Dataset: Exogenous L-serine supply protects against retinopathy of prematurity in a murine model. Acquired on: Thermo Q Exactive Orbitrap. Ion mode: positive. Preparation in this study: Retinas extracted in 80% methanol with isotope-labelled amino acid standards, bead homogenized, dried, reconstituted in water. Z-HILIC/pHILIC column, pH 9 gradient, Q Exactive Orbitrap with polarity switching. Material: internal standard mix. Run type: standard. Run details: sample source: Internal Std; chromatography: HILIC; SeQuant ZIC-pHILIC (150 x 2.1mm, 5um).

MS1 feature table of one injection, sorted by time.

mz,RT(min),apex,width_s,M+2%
123.055,0.16,8.6e4,10,-
87.044,0.16,6.0e4,7,-
233.914,0.19,7.9e5,162,92
237.910,0.19,1.4e5,18,-
103.955,0.22,1.4e5,26,-
101.071,0.48,1.2e5,5,-
140.082,0.48,9.9e4,5,-
103.955,0.77,1.5e5,18,-
98.072,0.81,7.8e5,5,-
101.071,0.81,2.9e5,5,-
110.071,0.81,2.0e5,8,-
112.087,0.81,1.9e5,5,-
73.077,0.81,1.7e5,14,-
140.081,0.81,1.6e5,5,-
75.056,0.81,1.3e5,5,-
137.082,0.81,1.3e5,5,-
117.066,0.81,1.1e5,5,-
126.066,0.81,1.1e5,5,-
102.066,0.81,1.1e5,5,-
87.056,0.81,1.0e5,5,-
100.051,0.81,9.0e4,5,-
128.082,0.81,8.9e4,5,-
85.076,0.81,8.6e4,37,-
141.077,0.81,7.0e4,5,-
156.076,0.81,6.6e4,5,-
89.071,0.81,6.4e4,5,-
155.092,0.81,6.0e4,7,-
105.953,1.07,6.3e4,16,-
103.955,1.12,1.5e5,18,-
74.097,1.20,8.8e5,38,-
103.955,1.25,1.6e5,15,-
105.953,1.52,6.3e4,15,-
75.056,1.59,8.4e4,5,-
147.983,1.63,8.5e4,165,-
105.953,1.63,6.3e4,12,-
284.294,1.70,1.7e5,493,-
103.955,1.74,1.7e5,28,-
98.072,1.79,1.6e6,5,-
101.071,1.79,1.0e6,5,-
112.087,1.79,6.9e5,5,-
102.066,1.79,5.7e5,5,-
140.081,1.79,5.4e5,5,-
124.087,1.79,4.5e5,420,-
110.071,1.79,4.0e5,5,-
117.066,1.79,3.9e5,5,-
137.082,1.79,3.5e5,5,-
122.071,1.79,3.1e5,5,-
114.066,1.79,3.1e5,5,-
97.076,1.79,3.1e5,5,-
99.056,1.79,3.0e5,5,-
113.071,1.79,2.9e5,5,-
116.082,1.79,2.9e5,5,-
87.056,1.79,2.9e5,5,-
126.066,1.79,2.5e5,5,-
128.082,1.79,2.5e5,5,-
115.087,1.79,2.1e5,5,-
100.051,1.79,2.0e5,5,-
84.056,1.79,2.0e5,5,-
155.092,1.79,1.9e5,9,-
89.071,1.79,1.9e5,5,-
141.077,1.79,1.9e5,5,-
151.097,1.79,1.8e5,7,-
154.097,1.79,1.7e5,5,-
156.076,1.79,1.6e5,5,-
131.081,1.79,1.5e5,7,-
125.082,1.79,1.5e5,5,-
103.087,1.79,1.5e5,5,-
127.086,1.79,1.4e5,5,-
152.081,1.79,1.4e5,5,-
136.087,1.79,1.3e5,5,-
130.061,1.79,1.3e5,5,-
138.066,1.79,1.2e5,5,-
99.067,1.79,1.1e5,5,-
139.097,1.79,1.1e5,7,-
111.055,1.79,1.0e5,5,-
167.092,1.79,1.0e5,7,-
129.066,1.79,9.5e4,7,-
142.097,1.79,9.5e4,5,-
170.092,1.79,9.2e4,5,-
123.066,1.79,9.2e4,5,-
89.035,1.79,9.1e4,11,-
85.040,1.79,8.9e4,5,-
95.061,1.79,8.5e4,5,-
179.092,1.79,8.4e4,5,-
142.061,1.79,8.2e4,7,-
127.061,1.79,8.1e4,5,-
153.077,1.79,8.0e4,5,-
126.102,1.79,7.9e4,11,-
166.097,1.79,7.5e4,127,-
145.097,1.79,7.5e4,10,-
111.092,1.79,6.3e4,5,-
98.072,1.90,5.0e5,5,-
75.056,1.90,1.4e5,5,-
140.081,1.90,1.2e5,5,-
102.066,1.90,1.1e5,7,-
87.056,1.90,1.1e5,5,-
100.051,1.90,9.2e4,5,-
137.082,1.90,6.8e4,5,-
117.066,1.90,6.6e4,7,-
105.954,1.94,6.1e4,20,-
